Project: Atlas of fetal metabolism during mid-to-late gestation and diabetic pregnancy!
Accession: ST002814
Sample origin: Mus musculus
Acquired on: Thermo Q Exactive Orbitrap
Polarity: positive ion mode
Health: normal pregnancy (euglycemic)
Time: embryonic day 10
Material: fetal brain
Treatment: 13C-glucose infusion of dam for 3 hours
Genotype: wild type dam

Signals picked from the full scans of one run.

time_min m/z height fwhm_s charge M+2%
13.03 295.064 1.4e4 20 - -
13.03 371.199 1.4e4 17 - -
13.03 277.072 1.3e4 20 - -
13.03 235.097 1.3e4 26 - -
13.03 313.074 1.1e4 23 - -
13.03 391.051 1.0e4 17 - -
13.03 180.074 9.7e3 17 - -
13.03 226.179 9.1e3 82 - -
13.03 255.231 7.5e3 24 - -
13.03 144.138 7.4e3 311 - -
13.03 220.132 7.1e3 114 - -
13.03 373.053 6.8e3 13 - -
13.03 570.996 6.4e3 54 - -
13.03 164.136 6.4e3 34 - -
13.09 124.041 1.5e4 257 - -
13.09 157.122 1.4e4 558 - -
13.09 212.068 1.1e4 23 - -
13.09 160.133 1.0e4 317 - -
13.09 336.091 9.2e3 20 - -
13.09 240.170 8.4e3 291 - -
13.09 139.111 7.8e3 298 - -
13.14 175.177 4.2e4 17 - -
13.14 255.096 3.2e4 37 - -
13.14 178.035 1.6e4 564 - -
13.14 253.095 1.4e4 33 - -
13.14 176.961 1.0e4 252 - -
13.14 202.143 9.1e3 333 - -
13.14 200.128 9.0e3 317 - -
13.14 172.169 8.4e3 314 - -
13.14 198.097 7.8e3 20 - -
13.14 342.168 7.1e3 263 - -
13.14 536.163 6.3e3 23 - -
13.14 178.122 6.3e3 17 - -
13.14 306.180 5.5e3 37 - -
13.20 137.071 1.3e5 24 1 -
13.20 123.040 1.2e5 457 1 16
13.20 175.133 5.7e4 20 - -
13.20 175.101 4.8e4 43 - -
13.20 117.070 1.8e4 423 - -
13.20 468.242 1.6e4 231 - -
13.20 141.091 1.5e4 586 - -
13.20 128.107 8.2e3 301 - -
13.20 313.982 7.1e3 55 - -
13.20 391.959 6.8e3 31 - -
13.20 246.921 6.3e3 52 - -
13.25 164.066 2.0e5 423 1 16
13.25 175.104 5.1e4 20 - -
13.25 336.914 8.8e3 20 - -
13.25 370.232 8.7e3 307 - -
13.25 188.091 8.5e3 291 - -
13.25 216.159 6.8e3 278 - -
13.25 156.980 6.4e3 37 - -
13.25 193.143 6.2e3 51 - -
13.32 158.921 1.6e4 164 - -
13.32 330.072 1.2e4 74 - -
13.32 241.085 8.7e3 278 - -
13.32 205.004 8.4e3 171 - -
13.32 201.123 6.6e3 291 - -
13.37 242.998 2.2e4 246 - -
13.37 217.949 2.1e4 274 - -
13.37 332.052 1.2e4 214 - -
13.37 139.050 1.1e4 320 - -
13.37 244.033 9.6e3 205 - -
13.37 183.974 8.3e3 198 - -
13.37 236.112 8.2e3 284 - -
13.37 300.201 7.6e3 90 - -
13.37 151.086 7.1e3 294 - -
13.37 211.848 6.9e3 97 - -
13.37 81.045 6.1e3 34 - -
13.37 226.107 6.0e3 257 - -
13.37 213.064 6.0e3 83 - -
13.37 117.074 5.6e3 20 - -
13.43 218.983 2.4e4 256 - -
13.43 252.162 1.6e4 31 - -
13.43 180.903 8.1e3 284 - -
13.43 230.174 6.6e3 157 - -
13.43 214.179 6.1e3 175 - -
13.48 189.161 4.2e4 14 - -
13.48 189.124 3.0e4 20 - -
13.48 400.222 2.8e4 27 - -
13.48 262.906 1.2e4 135 - -
13.48 153.090 1.1e4 314 - -
13.48 189.151 9.2e3 27 - -
13.48 163.075 7.1e3 274 - -
13.48 213.184 6.4e3 17 - -
13.48 110.060 6.2e3 24 - -
13.54 142.948 9.9e4 294 - -
13.54 190.131 7.1e4 31 - -
13.54 203.006 5.2e4 246 - -
13.54 211.116 4.6e4 31 - -
13.54 144.113 4.1e4 31 - -
13.54 451.118 2.9e4 21 - -
13.54 233.098 1.3e4 24 - -
13.54 473.100 1.3e4 17 - -
13.54 172.107 1.2e4 24 - -
13.54 252.129 1.1e4 24 - -
13.54 260.010 8.6e3 191 - -
13.54 198.007 6.4e3 48 - -
13.54 250.179 6.4e3 118 - -
13.60 189.164 4.2e4 20 - -
13.60 220.924 2.0e4 278 - -
13.60 189.122 1.3e4 41 - -
13.60 240.924 1.1e4 129 - -
13.60 178.986 9.3e3 272 - -
13.60 201.112 9.0e3 274 - -
13.60 136.075 7.9e3 308 - -
13.60 198.943 7.9e3 233 - -
13.60 233.123 6.8e3 20 - -
13.60 187.132 5.6e3 14 - -
13.60 338.340 5.4e3 41 - -
13.60 129.091 5.0e3 35 - -
13.66 201.972 2.3e4 246 - -
13.66 354.034 1.4e4 301 - -
13.66 189.147 1.3e4 73 - -
13.66 112.076 6.0e3 151 - -
13.66 184.920 5.8e3 31 - -
13.71 189.148 9.5e3 55 - -
13.71 215.015 8.1e3 185 - -
13.71 242.906 6.3e3 154 - -
13.71 353.205 5.4e3 77 - -
13.71 288.252 5.2e3 95 - -
13.76 104.059 6.8e3 87 - -
13.82 193.001 1.0e4 149 - -
13.89 212.116 2.0e4 24 - -
13.89 212.067 1.4e4 77 - -
13.89 325.895 1.2e4 25 - -
13.89 469.019 1.1e4 28 - -
13.89 344.927 9.4e3 21 - -
13.89 320.927 9.1e3 35 - -
13.89 300.843 7.3e3 14 - -
13.89 212.341 6.3e3 99 - -
13.89 278.861 5.8e3 21 - -
13.89 305.250 5.8e3 28 - -
13.94 257.932 3.0e5 28 - -
13.94 274.958 8.9e4 28 - -
13.94 262.887 8.1e4 28 - -
13.94 279.914 4.7e4 28 - -
13.94 284.869 4.0e4 31 - -
13.94 212.074 2.6e4 31 - -
13.94 257.148 2.6e4 277 - -
13.94 306.851 1.1e4 25 - -
13.94 342.201 9.0e3 192 - -
13.94 255.231 5.6e3 91 - -
13.94 123.007 5.3e3 38 - -
13.94 118.082 5.2e3 105 - -
13.94 91.054 5.0e3 120 - -
13.94 113.060 4.9e3 14 - -
13.94 149.059 4.5e3 38 - -
14.00 473.974 6.8e3 21 - -
14.00 316.283 5.6e3 95 - -
14.00 100.039 5.4e3 67 - -
14.00 316.160 4.8e3 45 - -
14.00 174.076 4.2e3 42 - -
14.06 280.262 3.6e4 28 1 -
14.06 192.159 3.4e4 28 - -
14.06 296.257 8.9e3 18 - -
14.06 150.058 6.2e3 67 - -
14.06 198.148 4.8e3 35 - -
14.12 201.159 1.2e4 63 - -
14.12 220.117 8.1e3 45 - -
14.12 154.990 5.1e3 63 - -
14.12 200.172 5.1e3 25 - -
14.12 76.040 4.8e3 32 - -
14.12 167.047 4.5e3 60 - -
14.12 172.109 4.3e3 28 - -
14.18 212.129 6.4e4 32 - -
14.18 270.180 1.1e4 143 - -
14.18 239.931 1.1e4 284 - -
14.18 108.081 5.9e3 209 - -
14.18 135.080 5.2e3 244 - -
14.18 246.242 4.3e3 42 - -
14.23 180.086 6.6e3 274 - -
14.23 205.118 4.9e3 43 - -
14.30 337.898 1.5e5 28 - -
14.30 354.924 1.1e5 28 - -
14.30 342.853 4.3e4 28 - -
14.30 359.880 3.8e4 28 - -
14.30 364.835 3.1e4 28 - -
14.30 220.177 5.6e3 137 - -
14.35 400.894 1.8e4 28 - -
14.35 386.817 1.1e4 25 - -
14.35 405.849 9.2e3 25 - -
14.41 212.058 4.7e4 31 - -
14.48 185.076 5.1e3 53 - -
14.48 415.210 4.7e3 32 - -
14.53 193.143 4.9e3 25 - -
14.53 306.180 4.3e3 28 - -
14.59 213.123 5.4e3 81 - -
14.59 179.010 5.0e3 46 - -
14.64 299.257 6.2e3 175 - -
14.64 275.977 5.0e3 18 - -
14.64 136.112 4.6e3 71 - -
14.71 216.195 4.2e3 56 - -
14.77 143.048 8.5e3 284 - -
14.82 497.886 9.3e3 25 - -
14.82 204.007 4.7e3 67 - -
14.82 130.065 4.3e3 25 - -
14.89 434.890 2.4e4 25 - -
14.89 223.954 2.4e4 281 - -
14.89 212.077 1.2e4 25 - -
14.89 417.864 1.1e4 21 - -
14.89 157.028 1.0e4 311 - -
14.89 439.846 8.1e3 18 - -
14.89 137.025 4.9e3 46 - -
14.94 212.177 2.9e4 18 - -
14.94 163.032 2.2e4 284 - -
14.94 212.117 1.6e4 46 - -
14.94 137.980 4.7e3 53 - -
14.94 253.146 4.6e3 28 - -
15.00 171.992 7.6e3 123 - -
15.00 184.133 6.1e3 173 - -
15.00 244.902 5.8e3 119 - -
15.00 191.127 5.6e3 64 - -
15.00 154.086 5.5e3 71 - -
15.00 277.966 4.6e3 71 - -
15.00 222.112 4.4e3 32 - -
15.00 314.178 4.3e3 32 - -
15.06 113.060 4.5e3 145 - -
15.12 142.051 6.6e3 247 - -
15.12 251.053 4.6e3 14 - -
15.12 221.023 4.5e3 39 - -
15.12 100.024 4.5e3 46 - -
15.18 155.070 5.0e3 59 - -
15.18 134.044 4.9e3 46 - -
15.23 211.849 5.5e3 32 - -
15.23 220.132 4.5e3 32 - -
15.30 275.090 2.3e4 276 - -
15.30 175.989 6.2e3 167 - -
15.30 239.148 5.8e3 84 - -
15.30 128.082 5.0e3 105 - -
15.36 193.094 4.8e4 261 - -
15.36 354.022 7.8e3 185 - -
15.36 199.989 7.3e3 240 - -
15.36 160.108 6.5e3 35 - -
15.36 195.974 5.7e3 64 - -
15.36 175.107 4.7e3 56 - -
15.36 88.058 4.5e3 25 - -
15.41 212.125 4.4e4 14 - -
15.41 145.108 1.2e4 35 - -
15.41 104.059 5.6e3 138 - -
15.41 313.932 5.5e3 156 - -
15.41 536.163 4.6e3 46 - -
15.47 299.948 4.8e3 42 - -
15.53 212.174 2.5e4 28 - -
15.53 212.114 1.7e4 42 - -
15.53 274.175 4.4e3 25 - -
15.59 221.016 1.4e4 294 - -
15.65 212.058 5.3e4 21 - -
15.65 312.999 6.9e3 240 - -
15.65 288.252 5.0e3 97 - -
15.65 221.023 4.9e3 34 - -
15.71 290.033 1.2e4 278 - -
15.71 112.051 4.6e3 14 - -
15.77 209.068 2.6e4 198 - -
15.77 275.977 6.3e3 139 - -
15.77 355.943 5.9e3 213 - -
15.77 130.097 5.5e3 41 - -
15.77 251.054 5.0e3 24 - -
15.77 100.039 4.9e3 17 - -
15.82 174.148 6.6e3 250 - -
15.82 110.060 4.7e3 65 - -
15.82 286.200 4.6e3 35 - -
15.88 212.128 5.7e4 31 - -
15.88 353.205 4.5e3 49 - -
15.88 354.283 4.3e3 31 - -
15.94 103.087 5.1e3 114 - -
15.94 199.014 4.5e3 59 - -
15.99 212.078 1.5e4 83 - -
15.99 277.094 7.9e3 219 - -
15.99 232.190 5.0e3 17 - -
15.99 213.064 4.4e3 27 - -
16.05 212.176 2.1e4 35 - -
16.05 212.136 1.7e4 188 - -
16.05 375.936 1.5e4 198 - -
16.05 353.924 5.7e3 121 - -
16.05 118.090 5.4e3 194 - -
16.11 212.126 5.6e4 34 - -
16.11 212.074 2.0e4 21 - -
16.11 291.067 1.4e4 277 - -
16.11 432.885 1.0e4 250 - -
16.11 173.128 9.6e3 288 - -
16.11 239.963 9.3e3 261 - -
16.11 325.959 6.8e3 167 - -
16.11 282.972 5.4e3 124 - -
16.11 159.101 5.1e3 79 - -
16.11 250.179 5.0e3 100 - -
16.16 198.016 5.4e3 117 - -
16.16 240.047 5.3e3 56 - -
16.16 193.143 5.1e3 77 - -
16.22 378.899 1.3e4 177 - -
16.22 377.924 7.6e3 219 - -
16.22 171.088 5.8e3 124 - -
16.22 352.970 4.9e3 52 - -
16.22 128.082 4.3e3 28 - -
16.28 454.868 8.6e3 223 - -
16.28 195.973 5.4e3 82 - -
16.28 286.200 4.8e3 41 - -
16.28 153.050 4.7e3 24 - -
16.34 370.980 1.0e4 167 - -
16.34 256.982 7.4e3 188 - -
16.34 311.943 5.7e3 121 - -
16.34 223.979 5.7e3 131 - -
16.34 253.146 4.9e3 76 - -
16.34 205.004 4.7e3 45 - -
16.34 384.219 4.7e3 27 - -
16.34 272.257 4.4e3 82 - -
16.34 156.138 4.2e3 58 - -
16.39 247.982 1.3e4 184 - -
16.39 212.069 1.0e4 83 - -
16.39 277.956 9.6e3 167 - -
16.39 220.177 5.1e3 31 - -
16.39 221.023 5.0e3 41 - -
16.39 232.117 4.8e3 21 - -
16.39 200.172 4.6e3 38 - -
16.45 197.016 6.5e4 205 - -
16.45 258.118 2.1e4 52 - -
16.45 346.980 2.1e4 173 - -
16.45 373.943 9.2e3 163 - -
16.45 253.966 7.5e3 219 - -
16.45 187.132 5.7e3 243 - -
16.45 155.990 5.4e3 65 - -
16.45 160.108 5.4e3 82 - -
16.45 136.946 5.3e3 177 - -
16.45 252.048 5.2e3 138 - -
16.45 225.019 5.2e3 76 - -
16.45 240.997 4.9e3 27 - -
16.45 314.048 4.4e3 24 - -
16.51 212.118 1.2e4 51 - -
16.51 199.979 7.8e3 146 - -
16.51 281.969 5.7e3 79 - -
16.51 212.341 5.6e3 65 - -
16.51 179.010 4.7e3 86 - -
16.51 134.044 4.6e3 34 - -
16.51 84.081 4.6e3 31 - -
16.57 212.130 4.2e4 21 - -
16.57 274.993 2.5e4 195 - -
16.57 331.943 8.1e3 233 - -
16.57 545.996 5.6e3 138 - -
16.62 144.042 6.4e3 188 - -
16.62 452.879 6.3e3 153 - -
16.62 204.159 5.5e3 254 - -
16.68 351.936 2.4e4 187 - -
16.68 174.000 1.7e4 188 - -
16.68 197.008 1.3e4 267 - -
16.68 233.967 1.2e4 184 - -
16.68 212.120 1.1e4 76 - -
16.68 164.091 8.2e3 291 - -
16.68 203.993 7.6e3 167 - -
16.68 260.996 6.8e3 167 - -
16.68 437.923 6.7e3 152 - -
16.68 536.162 4.7e3 48 - -
16.74 250.993 2.4e4 188 - -
16.74 198.007 4.8e3 35 - -
16.79 274.056 2.2e4 278 - -
16.79 212.010 1.7e4 21 - -
16.79 216.047 6.9e3 135 - -
16.79 257.966 6.7e3 181 - -
16.79 140.021 6.0e3 247 - -
16.79 321.911 5.9e3 79 - -
16.79 437.897 5.7e3 149 - -
16.79 251.053 5.1e3 52 - -
16.79 91.054 4.9e3 65 - -
16.79 191.127 4.6e3 17 - -
16.85 141.050 5.1e4 314 - -
16.85 198.000 3.5e4 209 - -
16.85 156.990 9.5e3 263 - -
16.85 171.992 9.2e3 31 - -
16.85 403.936 7.5e3 198 - -
16.85 100.024 4.9e3 76 - -
16.85 352.970 4.4e3 14 - -
16.91 300.922 1.1e4 156 - -
16.91 162.070 8.0e3 205 - -
16.91 102.013 7.1e3 205 - -
16.91 299.257 4.6e3 62 - -
16.91 304.935 4.5e3 34 - -
16.97 297.959 3.1e4 198 - -
16.97 251.977 1.9e4 195 - -
16.97 267.975 4.7e3 86 - -
16.97 453.901 4.3e3 17 - -
17.02 173.016 1.5e4 177 - -
17.02 269.003 8.8e3 163 - -
17.02 245.019 8.8e3 174 - -
17.02 118.100 6.8e3 137 - -
17.02 259.962 6.5e3 206 - -
17.02 221.073 4.2e3 28 - -
17.08 212.179 1.5e4 45 - -
17.08 337.939 7.7e3 163 - -
17.08 261.945 7.5e3 209 - -
17.08 167.046 6.5e3 145 - -
17.08 123.007 5.8e3 195 - -
17.08 314.048 5.3e3 48 - -
17.08 174.013 4.9e3 45 - -
17.14 143.039 1.4e5 240 - -
17.14 119.039 8.7e4 194 - -
17.14 199.995 1.9e4 152 - -
17.14 156.002 8.3e3 142 - -
17.14 223.985 7.0e3 247 - -
17.14 180.002 6.9e3 114 - -
17.14 154.990 6.6e3 48 - -
17.14 124.004 6.4e3 257 - -
